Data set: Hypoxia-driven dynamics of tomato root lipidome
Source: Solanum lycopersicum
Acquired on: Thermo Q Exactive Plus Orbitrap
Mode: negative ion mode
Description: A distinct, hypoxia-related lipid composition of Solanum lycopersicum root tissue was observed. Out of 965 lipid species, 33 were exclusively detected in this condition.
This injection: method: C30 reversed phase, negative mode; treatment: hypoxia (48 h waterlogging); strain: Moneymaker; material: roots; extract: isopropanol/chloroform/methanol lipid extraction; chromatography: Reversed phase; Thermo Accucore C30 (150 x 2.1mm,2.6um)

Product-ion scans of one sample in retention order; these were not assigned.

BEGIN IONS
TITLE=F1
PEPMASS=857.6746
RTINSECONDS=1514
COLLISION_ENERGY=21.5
857.674 999
280.237 593
279.233 360
281.239 311
397.398 128
396.392 126
282.242 94
395.392 62
408.316 46
END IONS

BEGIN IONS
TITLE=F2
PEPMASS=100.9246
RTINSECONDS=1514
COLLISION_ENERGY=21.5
100.925 999
78.894 32
END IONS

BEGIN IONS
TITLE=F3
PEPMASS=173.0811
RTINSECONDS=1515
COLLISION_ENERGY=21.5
173.081 999
111.080 630
129.091 55
59.012 51
129.878 45
129.055 32
127.111 31
99.007 23
155.069 23
145.035 23
END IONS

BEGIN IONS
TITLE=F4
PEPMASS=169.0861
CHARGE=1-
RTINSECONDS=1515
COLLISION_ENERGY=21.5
125.096 999
169.086 403
125.059 95
71.049 86
123.080 56
97.064 46
83.049 43
126.099 41
69.033 31
86.937 29
END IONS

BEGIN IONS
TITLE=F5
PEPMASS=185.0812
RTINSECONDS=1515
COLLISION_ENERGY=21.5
141.091 999
185.081 799
156.894 508
140.899 375
125.096 338
97.064 127
123.080 105
141.054 83
138.890 77
141.904 66
END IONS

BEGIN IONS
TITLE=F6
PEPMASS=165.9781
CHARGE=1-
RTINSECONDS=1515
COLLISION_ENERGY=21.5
165.978 999
70.029 238
70.025 67
150.008 58
122.060 41
END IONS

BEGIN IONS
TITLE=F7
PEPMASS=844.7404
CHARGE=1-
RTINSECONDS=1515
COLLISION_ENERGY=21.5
277.218 999
70.945 383
296.268 152
69.998 81
116.939 78
END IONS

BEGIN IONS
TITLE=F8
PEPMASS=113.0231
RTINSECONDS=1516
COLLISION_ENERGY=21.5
68.994 999
END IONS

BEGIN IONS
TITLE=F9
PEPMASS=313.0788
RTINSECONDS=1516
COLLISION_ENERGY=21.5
91.021 999
75.007 991
255.233 181
297.046 64
163.839 39
299.750 30
END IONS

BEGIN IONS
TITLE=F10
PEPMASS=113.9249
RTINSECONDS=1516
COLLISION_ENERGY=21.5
69.998 999
68.994 996
113.925 537
70.036 232
97.930 77
59.049 36
END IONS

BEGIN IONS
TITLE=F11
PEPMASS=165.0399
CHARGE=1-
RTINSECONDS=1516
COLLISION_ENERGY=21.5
149.009 999
165.040 709
121.028 236
121.064 65
96.959 52
150.009 41
64.939 33
73.972 24
END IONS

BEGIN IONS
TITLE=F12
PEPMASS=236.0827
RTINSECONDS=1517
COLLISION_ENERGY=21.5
178.040 999
176.024 776
174.009 260
236.083 246
103.919 244
91.930 199
203.941 127
204.940 94
90.932 83
135.994 75
END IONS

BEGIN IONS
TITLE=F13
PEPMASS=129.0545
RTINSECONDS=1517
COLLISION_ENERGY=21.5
85.028 999
129.054 298
101.023 205
99.924 181
51.032 111
END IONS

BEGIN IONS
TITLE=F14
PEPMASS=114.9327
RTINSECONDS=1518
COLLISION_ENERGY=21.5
114.933 999
99.924 536
68.994 422
97.930 102
71.049 45
71.012 36
78.966 21
79.968 20
END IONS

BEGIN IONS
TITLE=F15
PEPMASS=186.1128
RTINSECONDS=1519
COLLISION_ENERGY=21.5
186.113 999
125.096 644
69.013 383
158.892 239
142.897 135
141.904 74
139.888 59
127.888 42
57.974 40
142.094 27
END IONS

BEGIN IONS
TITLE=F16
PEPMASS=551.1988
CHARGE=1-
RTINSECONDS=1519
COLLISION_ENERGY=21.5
112.984 999
68.994 89
END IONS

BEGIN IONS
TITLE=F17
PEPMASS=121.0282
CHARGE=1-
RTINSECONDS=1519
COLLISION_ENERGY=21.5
121.028 999
70.480 179
94.028 101
80.430 23
END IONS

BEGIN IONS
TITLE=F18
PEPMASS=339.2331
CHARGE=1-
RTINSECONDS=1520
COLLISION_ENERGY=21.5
339.233 999
163.111 36
END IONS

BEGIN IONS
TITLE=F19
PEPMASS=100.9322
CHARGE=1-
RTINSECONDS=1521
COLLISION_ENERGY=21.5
100.932 999
57.033 10
END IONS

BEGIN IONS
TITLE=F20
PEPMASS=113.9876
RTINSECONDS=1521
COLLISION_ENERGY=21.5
68.994 999
69.998 880
113.988 179
97.930 90
57.033 26
70.028 24
END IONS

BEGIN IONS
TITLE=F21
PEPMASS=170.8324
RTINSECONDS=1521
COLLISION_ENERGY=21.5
170.832 999
127.075 455
127.111 71
109.064 69
112.984 40
99.080 30
END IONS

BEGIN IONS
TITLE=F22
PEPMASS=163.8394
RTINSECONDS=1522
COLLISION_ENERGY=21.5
163.839 999
70.896 143
119.049 61
120.044 58
105.027 24
66.989 22
END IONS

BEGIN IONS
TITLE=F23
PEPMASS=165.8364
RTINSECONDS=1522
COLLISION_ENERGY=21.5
165.836 999
70.979 113
107.955 26
98.927 25
END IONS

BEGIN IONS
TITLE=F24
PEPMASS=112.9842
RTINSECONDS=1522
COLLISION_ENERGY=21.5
68.994 999
112.984 89
END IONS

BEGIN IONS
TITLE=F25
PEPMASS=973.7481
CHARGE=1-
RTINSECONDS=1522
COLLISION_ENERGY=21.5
973.748 999
255.233 442
269.249 237
71.008 42
391.226 41
405.240 19
255.205 16
801.689 10
255.261 9
735.528 9
END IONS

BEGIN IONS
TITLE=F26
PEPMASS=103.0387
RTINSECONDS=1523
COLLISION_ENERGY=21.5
57.033 999
103.039 410
59.049 354
100.925 111
98.894 81
END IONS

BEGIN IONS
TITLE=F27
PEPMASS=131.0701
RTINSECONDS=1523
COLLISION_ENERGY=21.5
87.044 999
131.070 523
113.925 519
85.064 505
99.924 232
END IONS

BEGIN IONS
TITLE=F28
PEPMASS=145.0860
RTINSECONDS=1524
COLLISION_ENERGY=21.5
115.919 999
100.932 338
101.059 145
83.049 125
145.086 117
116.920 98
99.080 71
99.924 60
101.932 40
116.928 32
END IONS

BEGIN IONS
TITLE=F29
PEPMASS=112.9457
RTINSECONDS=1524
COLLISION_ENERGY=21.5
68.994 999
END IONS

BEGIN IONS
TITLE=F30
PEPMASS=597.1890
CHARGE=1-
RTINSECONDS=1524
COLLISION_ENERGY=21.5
158.974 999
115.920 544
100.932 146
112.984 88
97.895 62
434.677 55
198.104 50
139.875 48
89.903 46
END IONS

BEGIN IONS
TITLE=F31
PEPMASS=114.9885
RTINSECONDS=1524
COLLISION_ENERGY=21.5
99.924 999
68.994 531
97.930 111
71.012 63
114.988 59
59.049 43
71.048 39
98.023 38
END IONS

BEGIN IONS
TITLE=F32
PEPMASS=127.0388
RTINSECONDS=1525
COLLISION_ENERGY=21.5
83.049 999
127.038 913
END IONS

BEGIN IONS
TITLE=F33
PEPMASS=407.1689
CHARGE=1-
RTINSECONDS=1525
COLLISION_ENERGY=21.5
112.984 999
68.994 72
168.140 47
96.974 47
129.823 45
53.063 44
80.942 43
115.144 43
END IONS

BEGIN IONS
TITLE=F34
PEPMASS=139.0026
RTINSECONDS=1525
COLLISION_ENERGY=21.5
139.004 999
111.007 974
96.958 326
54.930 219
100.137 210
135.139 210
100.028 200
135.999 199
END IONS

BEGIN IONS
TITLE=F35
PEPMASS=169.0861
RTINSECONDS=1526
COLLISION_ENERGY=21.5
125.096 999
169.086 525
125.059 116
97.064 86
134.864 62
123.080 50
71.049 48
83.049 37
126.100 37
69.033 36
END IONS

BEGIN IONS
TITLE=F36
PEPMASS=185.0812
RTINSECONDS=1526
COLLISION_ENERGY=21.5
156.894 999
140.899 554
141.091 430
185.081 389
125.096 168
123.080 83
138.889 78
141.904 71
139.889 56
127.888 48
END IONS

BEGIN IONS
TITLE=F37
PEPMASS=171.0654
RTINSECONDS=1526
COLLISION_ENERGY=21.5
127.075 999
171.065 541
59.012 124
109.064 88
112.983 81
127.112 81
127.038 77
162.879 68
104.925 63
END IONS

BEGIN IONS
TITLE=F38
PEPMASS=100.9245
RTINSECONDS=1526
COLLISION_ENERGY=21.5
100.925 999
69.953 215
83.911 21
END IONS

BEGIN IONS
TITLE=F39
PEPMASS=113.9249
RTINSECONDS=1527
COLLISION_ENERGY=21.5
68.994 999
69.998 992
113.925 642
97.930 122
70.886 104
59.049 50
70.890 37
57.033 26
END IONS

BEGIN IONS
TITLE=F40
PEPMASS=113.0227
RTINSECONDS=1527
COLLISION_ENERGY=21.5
68.994 999
END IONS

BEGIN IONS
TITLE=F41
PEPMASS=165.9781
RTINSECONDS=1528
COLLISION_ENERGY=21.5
165.978 999
122.060 35
69.918 31
96.018 29
163.819 29
END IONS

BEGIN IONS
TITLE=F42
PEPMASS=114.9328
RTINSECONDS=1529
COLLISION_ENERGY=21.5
114.933 999
99.924 532
68.994 404
97.930 127
71.012 33
59.012 24
END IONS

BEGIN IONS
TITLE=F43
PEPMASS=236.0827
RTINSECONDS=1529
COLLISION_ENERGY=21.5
178.040 999
176.024 843
174.009 279
236.083 252
91.930 228
103.919 227
204.940 206
203.941 161
203.900 144
145.929 139
END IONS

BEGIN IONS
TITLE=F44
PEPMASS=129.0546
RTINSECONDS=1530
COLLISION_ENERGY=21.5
85.028 999
129.054 289
101.023 217
73.946 133
END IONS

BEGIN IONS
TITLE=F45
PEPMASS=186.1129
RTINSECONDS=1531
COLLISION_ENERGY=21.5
186.113 999
125.096 561
158.892 188
142.897 139
139.888 41
141.904 38
127.888 32
142.095 18
142.122 17
115.919 16
END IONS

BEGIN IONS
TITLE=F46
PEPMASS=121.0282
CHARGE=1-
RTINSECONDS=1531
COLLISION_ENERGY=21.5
121.028 999
69.014 446
94.028 64
69.009 64
END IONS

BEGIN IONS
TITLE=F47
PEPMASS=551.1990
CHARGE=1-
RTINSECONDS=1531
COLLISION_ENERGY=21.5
112.984 999
68.994 118
END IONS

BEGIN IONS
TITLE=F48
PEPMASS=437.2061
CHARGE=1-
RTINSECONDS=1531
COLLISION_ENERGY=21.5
112.984 999
68.994 99
219.154 37
255.909 29
END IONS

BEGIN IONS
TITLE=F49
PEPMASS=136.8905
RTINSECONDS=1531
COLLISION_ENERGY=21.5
136.891 999
93.033 465
108.898 47
END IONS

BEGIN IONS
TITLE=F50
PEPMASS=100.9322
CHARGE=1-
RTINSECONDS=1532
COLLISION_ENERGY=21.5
100.932 999
57.033 9
97.950 8
78.925 8
END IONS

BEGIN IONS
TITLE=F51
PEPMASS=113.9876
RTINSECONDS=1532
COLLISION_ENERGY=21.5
68.994 999
69.998 920
113.988 187
97.930 100
59.049 33
57.033 31
END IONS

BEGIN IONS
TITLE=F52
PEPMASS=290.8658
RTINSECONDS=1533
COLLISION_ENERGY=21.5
258.876 999
164.888 120
258.851 71
167.970 48
141.069 45
END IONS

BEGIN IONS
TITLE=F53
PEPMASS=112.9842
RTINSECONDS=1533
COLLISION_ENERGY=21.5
68.994 999
112.984 86
END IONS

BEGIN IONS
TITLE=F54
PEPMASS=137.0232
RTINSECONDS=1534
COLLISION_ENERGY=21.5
93.033 999
137.023 951
108.020 177
109.896 97
60.019 68
END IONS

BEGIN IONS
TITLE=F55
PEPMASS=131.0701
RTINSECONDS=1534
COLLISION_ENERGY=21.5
87.044 999
131.070 723
113.925 586
85.064 338
99.924 226
59.012 112
63.976 89
106.854 81
80.944 80
END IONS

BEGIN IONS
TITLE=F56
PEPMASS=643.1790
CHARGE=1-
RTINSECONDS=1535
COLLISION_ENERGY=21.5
158.975 999
115.919 468
100.932 235
57.991 82
371.887 74
345.106 74
57.079 72
138.872 68
78.049 68
END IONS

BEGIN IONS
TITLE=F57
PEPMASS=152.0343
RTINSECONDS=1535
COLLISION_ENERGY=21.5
152.034 999
91.930 134
108.044 132
101.003 41
56.951 37
END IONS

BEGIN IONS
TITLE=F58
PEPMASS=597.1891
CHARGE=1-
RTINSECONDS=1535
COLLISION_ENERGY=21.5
158.974 999
115.919 348
100.932 132
112.984 85
53.958 29
END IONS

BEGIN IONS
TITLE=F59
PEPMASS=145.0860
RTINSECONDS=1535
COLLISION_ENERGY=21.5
115.919 999
100.932 377
101.059 188
83.049 186
145.086 164
116.919 95
70.890 95
99.080 88
99.924 39
101.932 38
END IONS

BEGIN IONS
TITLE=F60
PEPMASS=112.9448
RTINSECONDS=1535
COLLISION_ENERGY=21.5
68.994 999
END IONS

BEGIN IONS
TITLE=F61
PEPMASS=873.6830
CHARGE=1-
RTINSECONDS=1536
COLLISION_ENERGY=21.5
250.865 999
94.075 961
232.009 922
621.067 888
223.219 752
END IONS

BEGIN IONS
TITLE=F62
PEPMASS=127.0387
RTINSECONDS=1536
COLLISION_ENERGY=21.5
83.049 999
127.039 563
107.932 301
70.022 294
END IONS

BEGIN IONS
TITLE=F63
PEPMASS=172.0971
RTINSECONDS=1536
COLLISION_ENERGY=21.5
172.097 999
111.080 984
129.055 104
128.079 90
88.944 68
143.007 60
END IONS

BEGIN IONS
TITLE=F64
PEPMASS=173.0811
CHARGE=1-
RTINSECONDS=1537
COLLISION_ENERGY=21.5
173.081 999
111.080 608
129.878 152
129.091 59
59.012 33
99.924 33
129.055 31
116.927 29
112.083 27
128.880 25
END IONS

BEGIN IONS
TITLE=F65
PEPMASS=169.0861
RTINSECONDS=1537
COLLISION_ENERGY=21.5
125.096 999
169.086 427
125.060 96
97.064 89
71.049 81
83.049 43
134.864 39
71.941 25
END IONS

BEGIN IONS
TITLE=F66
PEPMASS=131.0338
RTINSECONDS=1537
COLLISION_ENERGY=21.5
87.044 999
113.925 513
131.033 387
85.064 268
99.924 179
69.033 131
85.028 81
68.088 79
92.888 78
END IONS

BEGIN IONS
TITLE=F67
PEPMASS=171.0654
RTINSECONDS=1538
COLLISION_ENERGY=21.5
127.075 999
171.066 463
127.112 185
99.080 91
167.984 70
127.038 69
109.064 66
97.074 64
59.012 63
111.080 59
END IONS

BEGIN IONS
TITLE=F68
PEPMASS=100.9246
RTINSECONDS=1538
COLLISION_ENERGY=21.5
100.925 999
57.033 31
END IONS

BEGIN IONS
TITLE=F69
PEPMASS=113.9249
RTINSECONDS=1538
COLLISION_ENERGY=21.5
68.994 999
69.998 842
113.925 422
59.049 49
97.930 41
57.033 36
70.028 23
END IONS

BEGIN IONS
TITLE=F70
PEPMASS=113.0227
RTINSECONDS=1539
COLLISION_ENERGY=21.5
68.994 999
END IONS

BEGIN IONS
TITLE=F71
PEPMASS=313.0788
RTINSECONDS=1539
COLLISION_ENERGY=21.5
91.021 999
75.007 668
70.028 176
255.233 112
297.047 79
93.000 21
END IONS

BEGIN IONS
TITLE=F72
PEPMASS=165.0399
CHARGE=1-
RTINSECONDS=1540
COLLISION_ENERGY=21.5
149.009 999
165.040 720
121.028 158
150.009 62
121.065 29
137.024 27
122.911 22
END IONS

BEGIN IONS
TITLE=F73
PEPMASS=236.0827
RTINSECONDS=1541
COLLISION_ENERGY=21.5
178.040 999
176.024 829
174.009 323
103.919 290
236.082 204
91.930 203
204.940 136
145.930 130
190.928 105
87.924 91
END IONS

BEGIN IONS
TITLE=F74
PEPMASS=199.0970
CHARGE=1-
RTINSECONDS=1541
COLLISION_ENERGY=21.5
199.097 999
156.894 876
70.028 789
155.107 733
110.942 431
166.890 414
70.024 300
155.071 209
137.096 201
182.857 174
END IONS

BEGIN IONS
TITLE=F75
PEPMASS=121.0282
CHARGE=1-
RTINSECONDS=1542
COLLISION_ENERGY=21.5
121.028 999
70.613 154
94.028 47
80.600 21
61.230 21
51.044 19
END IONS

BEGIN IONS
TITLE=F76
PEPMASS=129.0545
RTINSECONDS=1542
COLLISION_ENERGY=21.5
85.028 999
129.054 304
101.023 195
99.924 167
95.038 159
END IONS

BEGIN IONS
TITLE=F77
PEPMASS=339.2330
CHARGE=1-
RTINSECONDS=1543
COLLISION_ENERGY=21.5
339.233 999
163.111 41
END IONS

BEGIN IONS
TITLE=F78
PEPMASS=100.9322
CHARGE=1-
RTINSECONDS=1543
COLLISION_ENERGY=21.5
100.932 999
100.925 431
99.924 392
100.944 149
101.023 17
100.966 11
END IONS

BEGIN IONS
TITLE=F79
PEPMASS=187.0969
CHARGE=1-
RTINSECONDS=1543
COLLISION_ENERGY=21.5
187.097 999
125.096 462
159.893 129
158.892 109
143.898 96
142.897 65
126.099 27
59.012 21
169.087 20
143.071 15
END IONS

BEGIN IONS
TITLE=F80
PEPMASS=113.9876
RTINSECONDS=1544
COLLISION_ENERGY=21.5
68.994 999
69.998 959
113.988 166
97.930 81
END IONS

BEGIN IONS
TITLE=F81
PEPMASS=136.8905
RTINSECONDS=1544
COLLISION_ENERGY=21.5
136.891 999
93.033 244
71.042 109
93.044 56
111.978 27
END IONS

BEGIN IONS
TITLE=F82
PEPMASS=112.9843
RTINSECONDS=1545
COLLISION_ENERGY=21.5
68.994 999
112.984 97
END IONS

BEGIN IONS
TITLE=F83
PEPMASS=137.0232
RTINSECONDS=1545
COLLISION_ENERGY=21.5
137.023 999
93.033 812
108.021 102
END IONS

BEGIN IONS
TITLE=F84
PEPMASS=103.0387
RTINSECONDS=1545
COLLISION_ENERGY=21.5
57.033 999
103.039 408
59.049 167
100.925 104
59.012 90
END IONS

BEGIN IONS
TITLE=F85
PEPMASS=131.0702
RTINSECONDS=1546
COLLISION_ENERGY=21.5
87.044 999
131.070 791
69.946 739
113.925 492
85.064 293
99.924 291
69.951 223
69.033 150
59.012 119
113.023 106
END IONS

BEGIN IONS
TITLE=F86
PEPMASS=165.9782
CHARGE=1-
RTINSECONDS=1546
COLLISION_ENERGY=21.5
165.978 999
122.060 55
111.079 40
87.880 33
140.874 31
88.894 27
END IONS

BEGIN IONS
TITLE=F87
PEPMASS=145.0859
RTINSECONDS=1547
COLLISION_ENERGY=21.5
115.919 999
100.932 337
101.059 178
83.049 142
145.086 127
116.920 103
70.888 86
99.080 70
99.924 58
101.932 33
END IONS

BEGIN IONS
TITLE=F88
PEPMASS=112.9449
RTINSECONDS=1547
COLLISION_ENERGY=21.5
68.994 999
END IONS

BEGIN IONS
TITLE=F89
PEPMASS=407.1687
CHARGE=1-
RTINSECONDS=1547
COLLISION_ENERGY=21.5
69.498 999
112.984 718
69.494 195
97.265 97
194.872 83
139.424 79
93.471 76
115.823 72
183.109 69
61.741 67
END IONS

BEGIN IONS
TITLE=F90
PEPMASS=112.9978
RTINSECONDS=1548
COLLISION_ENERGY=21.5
68.994 999
59.049 20
END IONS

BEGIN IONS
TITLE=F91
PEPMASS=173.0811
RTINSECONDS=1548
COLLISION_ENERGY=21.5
173.081 999
111.080 595
129.878 224
129.091 62
59.012 61
71.042 55
129.054 44
71.046 42
112.083 31
156.894 26
END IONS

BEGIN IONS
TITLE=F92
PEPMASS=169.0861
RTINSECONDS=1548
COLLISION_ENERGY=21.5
125.096 999
169.086 502
125.059 111
134.864 75
97.065 66
71.049 63
123.080 48
141.091 31
60.015 24
75.064 24
END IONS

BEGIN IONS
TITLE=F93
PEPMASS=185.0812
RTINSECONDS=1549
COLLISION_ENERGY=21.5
156.894 999
140.899 646
141.091 618
185.082 482
125.096 166
138.890 158
139.888 77
70.893 76
141.904 69
70.897 68
END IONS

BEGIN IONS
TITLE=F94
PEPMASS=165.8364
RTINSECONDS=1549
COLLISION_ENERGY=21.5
165.836 999
70.929 161
138.019 39
153.174 29
122.060 28
END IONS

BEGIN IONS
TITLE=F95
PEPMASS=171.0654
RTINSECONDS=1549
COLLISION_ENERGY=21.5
127.075 999
171.066 431
127.112 204
109.064 191
111.080 86
59.012 72
83.020 67
82.058 55
END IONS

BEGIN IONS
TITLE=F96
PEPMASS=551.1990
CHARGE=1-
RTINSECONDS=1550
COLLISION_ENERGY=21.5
112.984 999
68.994 125
END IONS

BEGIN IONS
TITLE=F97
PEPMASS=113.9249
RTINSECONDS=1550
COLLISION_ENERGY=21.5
68.994 999
69.998 959
113.925 510
97.930 81
59.049 40
END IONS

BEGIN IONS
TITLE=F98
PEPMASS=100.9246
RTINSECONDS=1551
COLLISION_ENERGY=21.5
100.932 999
100.925 460
99.924 328
100.944 140
101.023 16
END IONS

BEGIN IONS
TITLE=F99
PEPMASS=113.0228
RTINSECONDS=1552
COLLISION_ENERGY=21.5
68.994 999
END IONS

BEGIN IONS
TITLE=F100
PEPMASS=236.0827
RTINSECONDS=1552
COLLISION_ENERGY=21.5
178.040 999
176.024 765
103.919 310
174.009 270
236.083 241
91.930 223
204.940 168
87.924 124
190.929 120
123.945 102
END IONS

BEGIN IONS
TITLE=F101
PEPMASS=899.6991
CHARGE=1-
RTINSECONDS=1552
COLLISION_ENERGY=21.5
70.798 999
457.052 278
437.606 278
580.130 233
171.364 213
230.699 209
183.281 201
END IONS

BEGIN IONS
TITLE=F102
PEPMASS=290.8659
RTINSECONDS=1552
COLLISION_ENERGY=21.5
258.876 999
112.984 128
164.888 105
167.018 40
112.944 35
246.924 35
END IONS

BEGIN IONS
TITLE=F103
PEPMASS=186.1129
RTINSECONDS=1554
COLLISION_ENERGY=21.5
186.113 999
125.096 639
158.892 248
142.897 152
139.888 90
141.904 71
127.888 52
97.914 35
57.974 23
99.924 22
END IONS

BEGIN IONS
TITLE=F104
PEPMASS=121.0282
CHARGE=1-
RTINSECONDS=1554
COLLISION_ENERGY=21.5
121.028 999
71.046 117
94.028 57
74.449 26
100.682 21
END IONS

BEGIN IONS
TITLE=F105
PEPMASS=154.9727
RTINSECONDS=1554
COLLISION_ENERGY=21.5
112.984 999
60.986 300
68.994 190
70.027 114
58.990 98
110.983 59
111.080 53
154.973 53
111.044 52
83.049 24
END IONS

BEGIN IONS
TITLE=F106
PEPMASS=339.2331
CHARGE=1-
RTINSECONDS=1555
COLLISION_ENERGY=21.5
339.233 999
163.111 35
END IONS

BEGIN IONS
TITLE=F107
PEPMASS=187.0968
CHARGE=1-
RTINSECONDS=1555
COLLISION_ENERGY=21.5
187.097 999
125.096 499
159.893 224
158.892 153
143.898 126
142.897 120
126.099 37
143.070 29
99.924 20
115.919 19
END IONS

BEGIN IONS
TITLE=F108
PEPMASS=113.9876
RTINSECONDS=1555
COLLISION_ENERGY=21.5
68.994 999
69.998 835
113.988 160
97.930 82
59.049 46
70.028 43
65.061 23
END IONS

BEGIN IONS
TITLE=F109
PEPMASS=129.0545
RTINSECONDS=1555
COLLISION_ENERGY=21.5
85.028 999
101.023 501
129.055 319
110.882 214
83.868 197
51.036 182
END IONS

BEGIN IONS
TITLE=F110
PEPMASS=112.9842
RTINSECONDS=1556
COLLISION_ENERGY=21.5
68.994 999
112.984 87
END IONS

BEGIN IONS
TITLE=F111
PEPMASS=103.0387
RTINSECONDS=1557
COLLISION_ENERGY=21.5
57.033 999
103.039 338
71.044 329
59.049 240
59.012 98
END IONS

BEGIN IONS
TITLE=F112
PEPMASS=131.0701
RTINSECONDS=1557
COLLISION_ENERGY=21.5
87.044 999
131.070 540
85.064 405
113.925 321
99.924 160
113.023 126
83.891 89
54.054 86
82.901 73
END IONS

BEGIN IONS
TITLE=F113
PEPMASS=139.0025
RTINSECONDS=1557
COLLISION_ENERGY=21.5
139.003 999
111.008 938
96.959 413
END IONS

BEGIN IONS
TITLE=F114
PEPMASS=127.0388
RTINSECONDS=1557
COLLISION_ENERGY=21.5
83.049 999
127.039 995
81.033 269
END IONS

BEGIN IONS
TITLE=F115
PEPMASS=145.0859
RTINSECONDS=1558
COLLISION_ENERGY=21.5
115.919 999
100.932 338
101.059 207
83.049 172
145.086 165
99.080 149
116.919 124
70.889 71
99.924 47
116.927 44
END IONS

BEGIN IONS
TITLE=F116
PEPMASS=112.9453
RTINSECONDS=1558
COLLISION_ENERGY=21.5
68.994 999
END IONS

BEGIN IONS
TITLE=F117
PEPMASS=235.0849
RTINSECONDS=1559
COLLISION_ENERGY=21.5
145.016 999
146.958 746
90.932 650
202.939 425
106.927 344
102.932 310
128.984 265
103.919 235
160.892 217
173.011 212
END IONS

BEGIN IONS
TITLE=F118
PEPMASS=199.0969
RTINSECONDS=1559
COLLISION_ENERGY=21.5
199.097 999
156.893 781
155.107 627
70.024 590
166.891 453
110.941 379
70.028 239
155.070 160
127.112 141
137.096 141
END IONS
